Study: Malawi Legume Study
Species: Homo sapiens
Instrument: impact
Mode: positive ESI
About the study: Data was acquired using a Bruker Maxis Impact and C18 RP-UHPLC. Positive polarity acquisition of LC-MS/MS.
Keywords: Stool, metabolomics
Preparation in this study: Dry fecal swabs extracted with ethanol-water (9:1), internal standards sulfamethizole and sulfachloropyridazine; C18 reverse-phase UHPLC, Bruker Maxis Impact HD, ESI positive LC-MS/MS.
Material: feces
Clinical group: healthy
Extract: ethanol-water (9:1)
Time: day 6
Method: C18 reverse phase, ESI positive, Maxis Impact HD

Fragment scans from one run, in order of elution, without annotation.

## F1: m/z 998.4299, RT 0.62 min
# mz|intensity
126.0560|0.24
138.0550|0.10
140.0757|0.09
144.0669|0.10
186.0816|0.16
204.0865|1.00
367.1486|0.09
487.6664|0.08
514.2474|0.13
643.6389|0.07
709.5151|0.09
742.5670|0.09
771.8513|0.07
845.3730|0.07

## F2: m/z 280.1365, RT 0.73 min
# mz|intensity
107.0816|0.05
114.0525|0.06
116.0708|0.88
121.0639|0.04
127.0327|0.04
136.0747|1.00
137.0782|0.07
146.0789|0.06
147.0532|0.04
197.9511|0.05
216.0558|0.05
262.1116|0.06
264.1221|0.06
280.1391|0.13

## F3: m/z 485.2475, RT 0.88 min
# mz|intensity
173.0921|0.15
250.9544|0.10
281.9723|0.10
301.9597|0.17
302.1667|0.09
312.9771|0.10
353.1985|0.09
389.3127|0.10
399.3283|0.10
405.7083|1.00
406.2130|0.18
407.0326|0.09
423.9836|0.10
485.2536|0.09

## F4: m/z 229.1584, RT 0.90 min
# mz|intensity
86.0954|0.53
95.0827|0.05
103.0823|0.06
116.0705|1.00
121.0635|0.04
132.1027|0.04
149.0590|0.05
156.0824|0.06
171.0228|0.04
181.9512|0.04
183.1149|0.04
185.1645|0.07
193.1585|0.07
224.9805|0.05

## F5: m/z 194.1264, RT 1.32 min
# mz|intensity
74.9331|0.19
77.0399|0.22
105.0001|0.31
116.9660|0.32
135.0437|1.00
152.9338|0.20
153.9463|0.21
155.9696|0.33
158.0739|0.31
169.9555|0.28
170.9780|0.29
189.0102|0.24

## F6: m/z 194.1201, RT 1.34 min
# mz|intensity
101.1054|0.05
106.9715|0.13
128.0675|0.10
134.0452|0.08
135.0439|0.24
150.9389|0.05
152.0414|0.09
153.0418|0.06
156.0350|0.07
170.9156|0.09
194.1169|1.00

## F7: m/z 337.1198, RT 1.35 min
# mz|intensity
120.0779|0.49
121.0827|0.49
140.0608|0.49
237.9295|0.39
238.9277|0.68
244.9138|1.00
248.0262|0.88
250.9423|0.68
282.9383|0.59
294.9101|0.80
312.9114|0.63
316.0556|0.54
335.0363|0.46
335.1203|0.44

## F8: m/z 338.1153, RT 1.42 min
# mz|intensity
128.0699|0.57
153.9888|0.60
157.0991|0.55
170.9038|0.55
171.0255|0.55
189.9634|0.50
233.0368|0.50
239.9171|0.50
260.8644|0.67
271.0654|1.00
292.0568|0.57
316.8685|0.50
322.2105|0.60
331.2146|1.00

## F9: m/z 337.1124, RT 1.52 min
# mz|intensity
90.0559|0.34
145.0528|0.27
183.0067|0.29
190.0716|0.34
191.0036|0.33
196.8868|0.33
264.9900|0.37
295.0865|0.48
296.0988|0.29
305.9892|0.38
310.9201|0.28
313.2117|1.00
313.9539|0.33
331.8638|0.38

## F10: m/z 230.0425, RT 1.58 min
# mz|intensity
138.9710|0.07
156.8890|0.06
190.9380|0.05
190.9679|0.05
212.9800|0.08
213.1272|0.06
230.0407|1.00

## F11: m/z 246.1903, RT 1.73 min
# mz|intensity
86.0965|1.00
87.1002|0.12
132.1043|0.07
167.0458|0.06
168.9841|0.06
181.0652|0.04
200.1842|0.04
200.9900|0.06
201.0998|0.06
202.0086|0.04
212.0899|0.04
219.1477|0.08
221.0369|0.07
236.9568|0.07

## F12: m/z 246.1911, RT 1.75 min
# mz|intensity
86.0962|1.00
87.0997|0.05
97.9926|0.05
111.9771|0.04
124.9918|0.04
130.9999|0.05
143.9949|0.05
153.0018|0.05
163.0061|0.06
167.0772|0.04
191.0175|0.04
199.1864|0.09
219.0145|0.05
238.0922|0.06

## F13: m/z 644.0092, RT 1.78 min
# mz|intensity
185.0293|0.07
274.1005|0.08
310.2428|0.07
380.8880|0.07
393.2348|0.08
418.3998|0.14
420.8683|0.08
447.5403|0.13
448.8755|0.12
461.9058|0.09
474.9789|0.10
523.8649|0.07
607.4832|0.09
644.0107|1.00

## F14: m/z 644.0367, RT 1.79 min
# mz|intensity
149.0569|0.76
163.0186|0.82
386.0143|0.68
398.9810|0.82
400.0055|0.79
400.8393|0.82
452.0744|0.92
462.3220|0.79
497.0656|0.71
513.0413|0.82
527.6080|0.89
555.7078|1.00
573.4204|0.74
608.2141|0.71

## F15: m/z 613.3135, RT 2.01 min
# mz|intensity
129.1008|0.17
169.0967|0.10
173.0910|0.27
241.1308|0.10
242.1169|0.22
258.1485|0.15
398.2057|0.51
416.2129|0.55
535.2214|0.10
535.2757|0.19
535.7672|0.15
598.3304|0.17
604.3060|0.13
613.3130|1.00

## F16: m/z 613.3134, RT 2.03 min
# mz|intensity
129.1008|0.19
157.0972|0.34
173.0906|0.39
213.0862|0.14
258.1440|0.21
317.1462|0.14
345.1800|0.20
398.1951|0.31
399.2109|0.30
406.2120|0.23
416.2151|0.37
434.3739|0.12
518.2411|0.16
613.3119|1.00

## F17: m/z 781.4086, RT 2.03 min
# mz|intensity
141.1026|0.12
171.1197|0.14
181.0965|0.23
187.1085|0.31
188.1085|0.16
199.1067|0.21
229.1156|0.19
326.1796|0.17
355.1951|0.32
367.2003|0.28
553.2972|0.44
554.2988|0.13
595.3000|0.13
781.4084|1.00

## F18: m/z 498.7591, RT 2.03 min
# mz|intensity
131.0786|0.21
159.0808|0.18
159.1116|0.14
187.1103|0.08
199.1038|0.14
201.1245|0.21
316.1826|0.09
372.1668|0.08
387.2206|0.15
419.7263|1.00
420.2258|0.47
420.6949|0.08
439.9243|0.09
498.7562|0.18

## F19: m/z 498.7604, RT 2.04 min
# mz|intensity
116.0696|0.10
131.0803|0.09
159.0737|0.08
187.1064|0.09
201.1244|0.25
213.0855|0.07
217.1145|0.07
286.1776|0.08
387.2205|0.16
407.3955|0.05
419.7276|1.00
420.2278|0.68
420.7339|0.08
498.7636|0.14

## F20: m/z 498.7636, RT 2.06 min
# mz|intensity
159.0704|0.09
187.1112|0.14
248.0102|0.10
328.1630|0.11
331.8478|0.09
388.1112|0.09
393.2462|0.12
419.7248|1.00
420.1719|0.09
420.2357|0.33
437.2430|0.11
444.1641|0.11
477.7260|0.11
498.7603|0.19

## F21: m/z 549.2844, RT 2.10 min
# mz|intensity
161.0923|0.12
171.0767|0.16
201.0829|0.09
201.1243|0.29
242.1125|0.19
260.1182|0.15
419.7273|0.52
420.2245|0.10
420.7251|0.08
421.2294|0.08
455.2421|0.24
455.7474|0.09
456.2460|0.08
549.2864|1.00

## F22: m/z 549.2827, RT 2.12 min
# mz|intensity
76.9275|0.10
161.0906|0.22
171.0769|0.23
189.0887|0.18
201.1203|0.16
241.1297|0.10
242.1144|0.41
260.1258|0.21
419.7284|0.43
420.2350|0.24
420.7224|0.11
455.2427|0.36
455.7542|0.12
549.2830|1.00

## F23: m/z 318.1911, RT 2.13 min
# mz|intensity
85.0291|0.12
139.0748|0.09
144.1055|0.15
149.0629|0.05
175.0967|0.11
188.0461|0.05
193.0934|0.05
206.9351|0.06
230.1438|0.05
259.1247|0.07
260.9172|0.06
268.9535|0.06
286.8591|0.06
318.1888|1.00

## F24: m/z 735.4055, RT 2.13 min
# mz|intensity
141.1028|0.12
169.0984|0.21
235.1499|0.11
266.1543|0.11
274.1387|0.34
337.2290|0.09
365.2134|0.10
371.1940|1.00
403.4773|0.08
408.4640|0.08
524.1237|0.08
593.7507|0.11
664.3754|0.08
735.3958|0.50

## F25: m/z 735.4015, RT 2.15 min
# mz|intensity
126.0563|0.06
169.0965|0.11
197.1350|0.04
230.1508|0.04
235.1463|0.08
266.1502|0.09
274.1431|0.07
324.9335|0.04
337.2207|0.10
365.2195|0.07
371.1934|0.38
525.1632|0.04
664.3684|0.05
735.4043|1.00

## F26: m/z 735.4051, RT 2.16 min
# mz|intensity
113.8462|0.04
141.1015|0.06
169.0979|0.19
266.1485|0.08
274.1384|0.15
275.1375|0.04
337.2236|0.11
365.2109|0.06
371.1931|0.52
372.1953|0.18
434.2787|0.05
462.2714|0.06
664.3677|0.10
735.4047|1.00

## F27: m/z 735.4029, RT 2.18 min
# mz|intensity
141.1017|0.05
169.0970|0.15
171.1151|0.06
195.1103|0.05
266.1516|0.12
273.0185|0.04
274.1400|0.12
337.2218|0.08
365.2211|0.07
371.1928|0.72
372.2036|0.09
373.2005|0.06
434.2803|0.04
735.4061|1.00

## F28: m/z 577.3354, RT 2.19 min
# mz|intensity
116.0653|0.09
169.0996|0.22
169.1354|0.10
213.1223|0.84
214.1311|0.08
266.1503|0.43
295.1844|0.09
337.2204|0.17
338.2120|0.14
344.1850|0.08
365.2197|0.38
366.2229|0.18
568.3047|0.09
577.3289|1.00

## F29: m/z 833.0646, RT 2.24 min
# mz|intensity
293.0139|1.00
294.0190|0.13
295.0077|0.08
311.0278|0.05
563.0357|0.17
564.0476|0.02
565.0495|0.02

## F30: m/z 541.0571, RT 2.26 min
# mz|intensity
156.0116|0.57
158.0079|0.10
271.0298|1.00
271.0968|0.08
272.0359|0.26
273.0241|0.11
279.1840|0.07
360.2114|0.08
405.1166|0.07
450.0190|0.07
452.3296|0.12
473.0929|0.09
493.7142|0.08
539.1994|0.08

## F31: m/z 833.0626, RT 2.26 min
# mz|intensity
138.0584|0.12
186.0797|0.07
271.0278|0.15
293.0125|1.00
294.0196|0.09
294.9948|0.09
362.3415|0.06
366.1549|0.06
563.0333|0.19
565.0350|0.11
707.1757|0.07
709.6505|0.07
728.5920|0.06
751.0341|0.06

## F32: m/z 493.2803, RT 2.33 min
# mz|intensity
129.1366|0.13
147.0371|0.17
155.1222|0.13
169.1331|0.11
169.9974|0.11
204.0996|0.13
225.0890|0.18
265.0756|0.15
275.1716|0.18
278.0880|0.09
375.2365|0.10
409.8401|0.13
476.2531|0.15
493.2869|1.00

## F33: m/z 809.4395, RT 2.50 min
# mz|intensity
199.1065|0.06
204.0830|0.05
215.1399|0.30
216.1465|0.09
229.1159|0.05
295.1714|0.06
326.1848|0.06
356.1465|0.05
367.2000|0.11
383.2293|0.14
581.3303|0.13
582.3349|0.08
595.3068|0.06
809.4399|1.00

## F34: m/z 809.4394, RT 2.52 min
# mz|intensity
169.0979|0.07
199.1099|0.18
215.1385|0.32
216.1427|0.05
217.1448|0.05
229.1199|0.05
326.1703|0.06
367.1941|0.09
383.2321|0.24
397.2085|0.03
581.3246|0.16
582.3278|0.06
595.3043|0.06
809.4354|1.00

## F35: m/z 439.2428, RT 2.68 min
# mz|intensity
119.0487|0.14
147.0450|0.55
172.1443|0.08
203.1239|0.08
204.1035|0.54
205.1076|0.14
221.1279|0.11
275.1747|0.18
292.2019|1.00
293.2146|0.21
294.2260|0.10
421.2113|0.07
437.2192|0.08
439.2448|0.58

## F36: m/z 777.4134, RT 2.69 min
# mz|intensity
116.0688|0.10
151.0704|0.09
169.0978|0.12
169.1318|0.20
213.1225|1.00
217.1183|0.34
266.1550|0.20
365.2206|0.14
470.0373|0.10
510.2900|0.29
511.2936|0.09
683.3055|0.15
721.3600|0.14
721.8867|0.23

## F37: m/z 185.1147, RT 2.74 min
# mz|intensity
105.0221|0.06
117.9349|0.08
127.0901|0.05
137.9676|0.05
143.9969|0.09
144.9939|0.08
161.9774|0.07
162.0159|0.12
163.1145|0.11
163.9386|0.05
164.0238|0.08
169.0444|0.08
182.0689|0.07
185.1138|1.00

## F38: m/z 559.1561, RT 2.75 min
# mz|intensity
126.0528|0.10
127.0443|0.10
162.0547|1.00
163.0592|0.13
190.0493|0.62
191.0481|0.18
208.0573|0.37
209.0642|0.10
262.0707|0.11
316.0817|0.10
334.0912|0.45
352.1023|0.21
408.9934|0.11
411.2153|0.15

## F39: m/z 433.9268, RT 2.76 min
# mz|intensity
119.0501|0.09
119.0813|0.05
147.0438|1.00
167.1215|0.03
203.1205|0.08
204.1008|0.56
218.1174|0.08
251.9545|0.03
274.1961|0.04
275.1783|0.14
292.2025|0.44
308.1524|0.04
396.2417|0.06
407.8821|0.03

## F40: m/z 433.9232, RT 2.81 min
# mz|intensity
86.0877|0.04
110.0712|0.05
119.0490|0.09
126.0558|0.05
147.0444|1.00
183.1484|0.07
195.1140|0.04
204.1003|0.60
215.0316|0.04
221.1306|0.07
274.1905|0.09
275.1742|0.04
292.2022|0.41
421.2127|0.04

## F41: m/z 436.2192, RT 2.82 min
# mz|intensity
86.0969|0.08
119.0487|0.24
147.0441|1.00
148.0482|0.13
204.1028|0.66
205.1055|0.10
221.1309|0.08
274.1891|0.07
275.1734|0.13
292.2012|0.63
293.2054|0.09
348.1273|0.09
434.2680|0.07
436.2188|0.15

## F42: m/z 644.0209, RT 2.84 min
# mz|intensity
144.0636|0.78
203.0733|0.71
221.0234|0.76
252.0843|0.71
298.1461|0.83
328.1559|0.85
490.4196|0.73
496.1631|0.78
525.7903|0.93
526.5243|0.76
565.1282|0.80
585.5945|0.80
603.6643|1.00
607.1749|0.73

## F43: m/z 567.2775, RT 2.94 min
# mz|intensity
116.9095|0.09
147.0420|0.18
204.1007|0.17
276.1794|0.09
379.0506|0.11
403.2242|0.10
421.2442|0.20
461.8026|0.08
492.1922|0.08
523.0242|0.09
536.9985|0.09
554.5763|0.10
565.1487|0.14
567.2825|1.00

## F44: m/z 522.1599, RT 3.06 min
# mz|intensity
145.0276|0.26
177.0552|1.00
178.0451|0.03
179.0570|0.05
248.1224|0.03
261.2953|0.04
265.1514|0.05
275.0458|0.04
293.1797|0.03
345.1106|0.12
369.9210|0.05
371.0941|0.04
441.2030|0.07
514.6651|0.04

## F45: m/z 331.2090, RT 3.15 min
# mz|intensity
149.0601|0.14
189.0953|0.09
205.1062|0.12
213.0956|0.13
268.9941|0.11
277.7173|0.08
283.1108|0.12
286.9924|0.09
306.0245|0.09
307.9443|0.09
309.0076|0.08
322.9733|0.11
329.1958|0.36
331.2070|1.00

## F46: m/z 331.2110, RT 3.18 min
# mz|intensity
145.1057|0.06
149.0565|0.05
237.0093|0.05
241.1090|0.07
250.9560|0.07
257.1931|0.06
263.1180|0.08
268.0906|0.05
277.1473|0.07
316.1649|0.10
324.8949|0.06
327.0515|0.06
329.2054|0.09
331.2089|1.00

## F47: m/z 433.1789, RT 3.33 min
# mz|intensity
115.0893|0.10
140.0732|0.10
156.0733|0.10
177.0714|0.10
299.2033|0.10
337.2147|0.10
339.1215|0.11
351.0051|0.11
352.0120|0.13
354.1132|0.13
383.2024|0.11
412.0336|0.10
431.6629|0.10
433.1785|1.00

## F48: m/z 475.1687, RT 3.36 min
# mz|intensity
198.1139|0.06
210.1322|0.06
225.0997|0.09
239.1209|0.10
268.0664|0.06
294.9500|0.05
299.1381|1.00
300.1507|0.15
337.0876|0.10
365.0257|0.05
394.3213|0.07
427.3097|0.09
431.8927|0.07
475.1732|0.73

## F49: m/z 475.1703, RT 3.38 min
# mz|intensity
86.1021|0.05
125.9889|0.04
136.0769|0.04
197.1100|0.07
212.1241|0.11
225.1036|0.06
243.1443|0.04
271.1372|0.11
272.1432|0.06
278.1396|0.04
285.1299|0.04
299.1392|1.00
300.1450|0.13
475.1769|0.21

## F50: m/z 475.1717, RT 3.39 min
# mz|intensity
153.0246|0.07
182.0100|0.07
188.0879|0.07
197.0637|0.08
236.9211|0.10
271.1472|0.18
278.6893|0.08
284.1280|0.07
299.1385|1.00
300.1359|0.15
396.0501|0.09
457.3763|0.08
464.7437|0.07
473.1581|0.07

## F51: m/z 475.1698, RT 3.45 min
# mz|intensity
234.8177|0.06
239.1099|0.06
240.1236|0.10
257.1281|0.10
261.9142|0.04
271.1459|0.06
299.1389|1.00
300.1411|0.27
312.9187|0.05
375.1892|0.07
390.1389|0.06
429.1805|0.06
445.3002|0.06
475.1694|0.32

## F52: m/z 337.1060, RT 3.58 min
# mz|intensity
99.9835|0.04
120.0777|0.03
124.9907|0.04
157.9353|0.04
187.0305|0.07
196.0385|0.04
254.1207|0.04
257.0781|0.05
265.9599|0.06
319.1533|0.04
322.3402|0.03
329.1637|0.04
332.8930|0.03
337.1045|1.00

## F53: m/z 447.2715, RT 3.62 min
# mz|intensity
185.1403|0.08
286.1121|0.07
289.1295|0.09
299.1393|0.07
339.6711|0.07
346.0250|0.08
364.8744|0.07
390.8310|0.09
396.6830|0.08
403.1551|0.09
412.2371|0.07
430.2944|0.11
444.7679|0.08
447.2708|1.00

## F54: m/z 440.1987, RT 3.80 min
# mz|intensity
83.8847|0.07
118.0004|0.06
134.0348|0.07
145.0293|0.27
177.0553|1.00
178.0557|0.16
220.8689|0.06
227.9774|0.06
237.0967|0.06
253.1131|0.06
265.1023|0.07
271.0092|0.06
323.0935|0.30
422.1575|0.06

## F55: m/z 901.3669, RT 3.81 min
# mz|intensity
174.0522|0.04
177.0568|0.06
299.1357|0.04
478.0772|0.04
502.7173|0.06
547.6569|0.04
595.1948|0.06
621.1905|0.04
680.2911|0.04
728.3184|0.04
750.4280|0.04
772.0475|0.04
899.3723|0.06
901.3641|1.00

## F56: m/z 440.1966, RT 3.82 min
# mz|intensity
145.0287|0.52
149.0576|0.09
177.0552|1.00
178.0579|0.21
213.0836|0.08
220.0469|0.07
243.0692|0.07
243.9449|0.07
359.9789|0.07
366.4142|0.08
382.1998|0.07
400.9942|0.11
438.2440|0.08
440.1948|0.09

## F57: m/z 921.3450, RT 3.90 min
# mz|intensity
297.1237|1.00
299.1363|0.14
410.4671|0.11
418.0752|0.12
470.2785|0.11
475.1832|0.13
583.2561|0.72
584.2717|0.21
673.2083|0.21
759.3353|0.12
774.0671|0.12
785.1670|0.12
832.0372|0.14
921.3497|0.79

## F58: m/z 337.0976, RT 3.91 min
# mz|intensity
81.0678|0.48
85.1023|0.43
107.0466|0.52
127.0780|0.48
213.0798|0.43
217.0974|0.43
269.2613|0.41
276.1121|0.88
276.9004|0.41
277.0218|0.43
277.1960|0.45
290.9497|0.93
294.0468|0.41
331.2165|1.00

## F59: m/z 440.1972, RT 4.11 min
# mz|intensity
117.0339|0.17
134.0383|0.07
145.0292|0.25
177.0550|1.00
178.0504|0.08
205.0669|0.07
278.0584|0.11
291.1370|0.15
307.1006|0.17
308.0729|0.08
325.1074|0.10
326.1135|0.09
351.0867|0.13
410.7205|0.08

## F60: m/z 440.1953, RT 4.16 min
# mz|intensity
117.0326|0.11
145.0278|0.15
149.0585|0.08
155.0836|0.10
161.0842|0.12
177.0250|0.15
177.0537|1.00
297.1382|0.08
308.0684|0.16
326.1060|0.10
347.7103|0.08
352.0882|0.08
413.2078|0.12
422.1611|0.10

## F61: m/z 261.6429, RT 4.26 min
# mz|intensity
129.9779|0.13
170.0721|0.15
174.0813|0.15
176.0723|0.11
204.0893|0.11
214.1152|0.17
217.0810|0.14
223.1224|0.16
229.1612|0.13
231.1133|0.12
232.1225|0.53
241.1284|1.00
250.1351|0.59
259.1358|0.26

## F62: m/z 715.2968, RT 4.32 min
# mz|intensity
195.0338|0.10
297.1204|0.62
298.1261|0.18
299.1373|0.12
328.1524|0.11
471.2883|0.10
583.2548|1.00
584.2693|0.36
607.7723|0.10
644.1686|0.10
653.1494|0.12
673.0323|0.10
713.3011|0.11
715.2877|0.59

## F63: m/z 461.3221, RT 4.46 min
# mz|intensity
77.9725|0.08
98.9760|0.07
140.0666|0.07
143.0900|0.07
162.0920|0.08
259.0936|0.09
275.7855|0.07
285.1167|0.07
365.1630|0.10
417.0301|0.07
450.5114|0.08
458.8046|0.10
459.3135|0.10
461.3256|1.00

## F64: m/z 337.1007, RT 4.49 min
# mz|intensity
124.9909|0.43
176.0404|0.39
177.0228|0.37
213.9409|0.43
222.1125|0.80
246.1375|0.46
256.9416|0.46
258.9045|0.37
281.1154|0.40
293.1129|0.37
297.1576|1.00
311.3765|0.49
323.1525|0.39
324.9754|0.51

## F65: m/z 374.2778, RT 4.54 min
# mz|intensity
145.1012|0.05
159.1177|0.05
185.1330|0.04
199.1489|0.05
213.1640|0.05
227.1796|0.04
239.1800|0.09
245.1537|0.08
254.2044|0.06
273.1859|0.04
337.2537|0.06
355.2644|1.00
356.2678|0.26
374.2779|0.08

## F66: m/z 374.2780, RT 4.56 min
# mz|intensity
145.1013|0.06
159.1171|0.05
185.1330|0.04
199.1486|0.05
213.1636|0.06
227.1802|0.04
239.1798|0.09
245.1534|0.07
254.2022|0.06
337.2523|0.06
355.2637|1.00
356.2664|0.25
357.2695|0.04
374.2783|0.07

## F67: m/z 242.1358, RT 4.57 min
# mz|intensity
143.0820|0.07
177.0862|0.05
177.9754|0.05
182.0866|0.05
197.0997|0.06
203.0587|0.08
206.1112|0.05
215.1323|0.05
223.1355|0.05
224.1264|0.70
224.8145|0.05
233.1324|0.89
234.1339|0.05
242.1373|1.00

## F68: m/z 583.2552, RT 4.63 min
# mz|intensity
102.0612|0.05
147.0317|0.04
159.1187|0.04
175.1399|0.05
238.1089|0.05
253.1288|0.05
269.1301|0.07
297.1223|0.30
298.1282|0.05
462.1974|0.05
485.2295|0.06
540.0239|0.05
565.3323|0.05
583.2517|1.00

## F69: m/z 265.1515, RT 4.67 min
# mz|intensity
81.0702|0.46
131.9975|0.35
161.1308|0.29
168.0162|0.41
191.0367|0.24
199.2176|0.36
213.1584|0.24
224.1245|0.62
232.1546|0.31
237.1522|0.31
239.1897|0.32
245.1356|0.47
246.1628|0.28
254.1490|1.00

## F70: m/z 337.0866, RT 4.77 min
# mz|intensity
121.0912|0.40
141.0025|0.40
158.0589|0.35
225.0921|0.43
238.9630|0.37
250.0695|0.44
273.1402|0.51
287.2969|0.76
288.9376|0.44
297.1632|0.71
320.1148|0.48
332.0262|0.44
335.2165|1.00
335.2725|0.63

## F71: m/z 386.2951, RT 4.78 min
# mz|intensity
83.0836|0.05
85.0285|0.10
119.0873|0.08
152.9239|0.05
154.9313|0.05
162.1115|0.08
165.1647|0.07
189.1661|0.06
308.1785|0.05
313.2133|0.05
317.9783|0.06
353.2484|0.05
377.1801|0.05
386.2909|1.00

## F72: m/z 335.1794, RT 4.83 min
# mz|intensity
134.9923|0.88
164.9467|0.76
196.0793|0.97
226.9319|0.79
258.1046|0.73
266.0111|0.70
292.9610|0.76
296.1033|0.79
297.1236|0.67
299.1375|0.97
301.9370|0.76
312.1724|0.97
312.6805|1.00
326.6785|0.73

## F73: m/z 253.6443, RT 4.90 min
# mz|intensity
81.0969|0.05
133.1027|0.07
145.0977|0.06
171.0649|0.05
177.0600|0.05
178.1089|0.06
196.1149|0.07
206.0511|0.05
215.1190|0.14
224.1250|1.00
233.0494|0.06
233.1319|0.43
236.2355|0.06
245.1399|0.08

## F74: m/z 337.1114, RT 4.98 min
# mz|intensity
158.9964|0.66
237.1169|0.53
257.1931|0.87
265.1303|0.66
285.9170|0.76
304.0270|0.55
307.2282|0.55
319.1693|0.71
325.0285|0.58
331.1740|0.68
331.2084|0.68
334.0158|1.00
335.1346|0.87
335.1868|0.58

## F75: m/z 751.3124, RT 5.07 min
# mz|intensity
108.0972|0.12
136.0049|0.11
294.9893|0.10
346.1534|0.12
437.1488|0.09
437.1935|1.00
438.2009|0.38
439.1919|0.15
439.2228|0.11
457.1403|0.10
559.0014|0.12
559.7517|0.12
596.2646|0.10
632.5786|0.11

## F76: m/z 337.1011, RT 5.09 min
# mz|intensity
99.9888|0.48
121.1055|0.67
157.0218|0.56
170.9514|0.63
208.9893|0.70
224.8640|0.56
255.9491|0.67
269.1437|0.65
312.2405|0.96
313.2140|1.00
318.1623|0.63
319.1525|0.72
328.7114|0.50
332.2030|0.50

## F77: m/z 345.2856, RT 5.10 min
# mz|intensity
85.0273|1.00
144.1016|0.26
154.9445|0.11
164.1523|0.09
183.1592|0.12
184.0714|0.08
204.1010|0.08
230.8789|0.09
239.7243|0.11
266.9621|0.09
285.2051|0.46
286.2072|0.11
293.2610|0.11
325.2742|0.16

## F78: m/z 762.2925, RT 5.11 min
# mz|intensity
240.1288|0.10
241.1328|0.23
242.1359|0.11
271.1453|0.10
272.1559|0.08
298.1321|0.08
299.0945|0.08
299.1404|1.00
300.1432|0.18
457.1601|0.09
475.1696|0.90
476.1830|0.21
741.2736|0.07
759.2795|0.09

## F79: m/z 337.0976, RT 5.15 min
# mz|intensity
109.1055|1.00
136.0031|0.59
137.0954|0.51
158.9702|0.41
159.0014|0.67
214.1295|0.51
215.0289|0.34
290.9349|0.44
291.1252|0.48
299.1243|0.38
302.0725|0.57
315.0828|0.38
321.0040|0.48
321.1609|0.38

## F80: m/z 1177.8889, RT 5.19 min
# mz|intensity
247.1713|0.02
275.2008|0.03
339.2675|0.03
357.2794|1.00
358.2831|0.27
359.2868|0.04
375.2898|0.10
376.2947|0.03
785.5939|0.30
786.5983|0.16
787.6005|0.04

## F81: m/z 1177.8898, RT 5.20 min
# mz|intensity
339.2693|0.03
357.2799|1.00
358.2832|0.25
359.2847|0.03
375.2895|0.10
376.2937|0.02
785.5944|0.32
786.5975|0.17
787.6021|0.05

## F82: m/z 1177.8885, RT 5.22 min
# mz|intensity
181.1227|0.05
189.1625|0.04
275.2048|0.08
339.2695|0.05
357.2803|1.00
358.2812|0.20
359.2898|0.06
375.2910|0.10
376.2937|0.04
393.2920|0.04
749.5682|0.07
785.5966|0.46
786.5964|0.18
787.5950|0.12

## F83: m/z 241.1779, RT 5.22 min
# mz|intensity
93.0707|0.06
97.9921|0.06
110.1109|0.07
122.0650|0.06
195.9461|0.05
199.2285|0.04
212.2406|0.06
223.1262|0.04
223.2062|0.06
224.1725|0.05
225.1351|0.05
231.1419|0.07
237.1283|0.07
241.1773|1.00

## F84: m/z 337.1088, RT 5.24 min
# mz|intensity
179.0421|0.78
255.0590|0.76
256.0263|0.61
257.0426|0.63
270.9630|0.88
276.2207|0.80
283.0881|0.71
286.9853|0.83
292.9208|0.59
306.1491|0.68
306.9372|0.61
318.9667|0.78
323.0017|0.61
331.2215|1.00

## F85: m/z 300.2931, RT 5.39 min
# mz|intensity
76.8978|0.10
93.0513|0.08
97.1139|0.09
133.0667|0.25
134.0703|0.09
162.0999|0.07
240.1299|0.11
252.2710|0.12
259.0760|0.08
260.7934|0.07
264.2439|0.07
264.2657|0.09
282.2788|1.00
297.1002|0.15

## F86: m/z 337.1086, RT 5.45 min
# mz|intensity
134.9890|0.07
138.9647|0.07
140.0696|0.05
178.0379|0.05
197.1142|0.07
200.9691|0.05
216.9344|0.05
267.0219|0.06
275.1475|0.05
279.1652|0.07
288.0596|0.05
293.2249|0.05
316.7448|0.05
337.1077|1.00

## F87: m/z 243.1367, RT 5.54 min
# mz|intensity
86.9174|0.06
140.9904|0.06
158.9783|0.06
162.9912|0.05
189.0447|0.05
220.9402|0.09
233.0290|0.05
234.9890|0.04
238.0310|0.07
243.1351|1.00

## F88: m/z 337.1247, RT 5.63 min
# mz|intensity
133.0774|0.33
135.8587|0.39
165.9745|0.38
195.0136|0.31
204.0156|0.50
219.0499|0.42
221.1186|0.31
265.9498|0.32
286.8481|0.33
291.2889|0.32
317.1738|0.33
321.2503|0.31
323.8230|0.36
335.1873|1.00

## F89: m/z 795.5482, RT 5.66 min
# mz|intensity
111.1220|0.06
136.0763|0.05
190.0924|0.06
295.2373|0.06
321.0616|0.06
475.7153|0.06
523.2850|0.06
631.4242|0.05
656.6395|0.07
664.4415|0.07
725.1282|0.07
753.5106|0.06
790.7207|0.06
795.5475|1.00

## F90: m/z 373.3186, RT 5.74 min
# mz|intensity
85.0280|1.00
86.0365|0.12
95.0878|0.13
158.9286|0.11
199.1229|0.18
201.0941|0.12
201.9991|0.12
234.1906|0.12
259.0688|0.12
264.2664|0.11
313.2460|0.15
350.9468|0.17
371.1637|0.26
371.2802|0.18

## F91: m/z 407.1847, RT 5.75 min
# mz|intensity
135.0033|0.06
188.1542|0.06
193.0023|0.06
196.0394|0.11
259.1505|0.08
275.0725|0.09
292.9084|0.12
295.0930|0.06
340.1246|0.07
341.1266|0.08
341.2122|0.08
345.8684|0.07
357.2218|0.15
407.1839|1.00
